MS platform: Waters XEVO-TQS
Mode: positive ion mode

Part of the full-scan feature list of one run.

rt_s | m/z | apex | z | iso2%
379 | 178.010 | 7.6e6 | - | -
380 | 178.074 | 8.6e6 | - | -
380 | 177.882 | 8.0e6 | - | -
381 | 177.818 | 7.5e6 | - | -
384 | 178.138 | 8.8e6 | - | -
385 | 177.754 | 8.3e6 | - | -
387 | 432.175 | 3.4e7 | - | -
387 | 433.135 | 8.6e6 | - | -
388 | 432.047 | 3.8e7 | - | -
388 | 432.111 | 3.4e7 | - | -
388 | 431.983 | 3.1e7 | - | -
388 | 431.919 | 3.0e7 | - | -
388 | 432.239 | 3.0e7 | - | -
388 | 431.855 | 3.0e7 | - | -
388 | 431.727 | 2.8e7 | - | -
388 | 431.791 | 2.8e7 | - | -
388 | 431.663 | 2.6e7 | - | -
388 | 432.303 | 2.5e7 | - | -
388 | 431.599 | 2.3e7 | - | -
388 | 432.367 | 2.3e7 | - | -
388 | 432.431 | 1.9e7 | - | -
388 | 431.535 | 1.9e7 | - | -
388 | 432.495 | 1.7e7 | - | -
388 | 432.559 | 1.3e7 | - | -
388 | 431.471 | 1.0e7 | - | -
388 | 432.687 | 8.3e6 | - | -
388 | 432.623 | 8.0e6 | - | -
392 | 129.110 | 7.9e6 | - | -
393 | 129.174 | 7.7e6 | - | -
395 | 128.982 | 7.7e6 | - | -
396 | 129.046 | 1.1e7 | - | -
396 | 128.790 | 7.5e6 | - | -
397 | 129.238 | 8.2e6 | - | -
397 | 128.854 | 8.0e6 | - | -
398 | 128.726 | 8.2e6 | - | -
399 | 128.918 | 8.7e6 | - | -
400 | 226.974 | 6.2e7 | - | -
400 | 227.102 | 6.0e7 | - | -
400 | 226.782 | 6.0e7 | - | -
400 | 227.166 | 6.0e7 | - | -
400 | 226.718 | 5.8e7 | - | -
400 | 226.654 | 5.3e7 | - | -
400 | 227.230 | 5.1e7 | - | -
400 | 227.294 | 4.7e7 | - | -
400 | 226.526 | 3.5e7 | - | -
400 | 227.486 | 2.0e7 | - | -
400 | 227.550 | 1.1e7 | - | -
400 | 228.190 | 1.1e7 | - | -
400 | 227.870 | 1.0e7 | - | -
400 | 227.998 | 9.8e6 | - | -
401 | 226.910 | 6.2e7 | - | -
401 | 226.846 | 6.0e7 | - | -
401 | 227.038 | 5.9e7 | - | -
401 | 226.590 | 4.4e7 | - | -
401 | 227.358 | 4.1e7 | - | -
401 | 475.826 | 2.8e7 | - | -
401 | 227.422 | 2.7e7 | - | -
401 | 476.146 | 2.7e7 | - | -
401 | 476.082 | 2.5e7 | - | -
401 | 476.018 | 2.4e7 | - | -
401 | 476.274 | 2.3e7 | - | -
401 | 475.698 | 2.3e7 | - | -
401 | 475.634 | 1.8e7 | - | -
401 | 226.462 | 1.7e7 | - | -
401 | 476.466 | 1.2e7 | - | -
401 | 227.742 | 1.0e7 | - | -
401 | 227.678 | 9.6e6 | - | -
401 | 228.126 | 9.4e6 | - | -
401 | 227.806 | 9.3e6 | - | -
401 | 227.934 | 8.9e6 | - | -
401 | 227.614 | 8.8e6 | - | -
401 | 228.062 | 8.7e6 | - | -
401 | 228.254 | 8.1e6 | - | -
401 | 476.658 | 7.9e6 | - | -
401 | 285.027 | 7.6e6 | - | -
402 | 475.890 | 2.8e7 | - | -
402 | 475.954 | 2.7e7 | - | -
402 | 476.210 | 2.5e7 | - | -
402 | 476.402 | 2.1e7 | - | -
402 | 476.338 | 2.0e7 | - | -
402 | 475.762 | 2.0e7 | - | -
402 | 475.570 | 1.8e7 | - | -
402 | 476.530 | 1.3e7 | - | -
402 | 475.506 | 1.3e7 | - | -
402 | 476.594 | 9.3e6 | - | -
413 | 520.054 | 2.5e7 | - | -
413 | 520.246 | 2.4e7 | - | -
413 | 520.310 | 2.3e7 | - | -
413 | 519.734 | 2.2e7 | - | -
413 | 519.670 | 2.2e7 | - | -
413 | 519.606 | 1.9e7 | - | -
413 | 520.374 | 1.8e7 | - | -
413 | 520.438 | 1.4e7 | - | -
413 | 520.502 | 1.3e7 | - | -
413 | 520.630 | 1.1e7 | - | -
414 | 519.926 | 2.9e7 | - | -
414 | 520.118 | 2.7e7 | - | -
414 | 519.862 | 2.6e7 | - | -
414 | 519.990 | 2.6e7 | - | -
414 | 519.798 | 2.5e7 | - | -
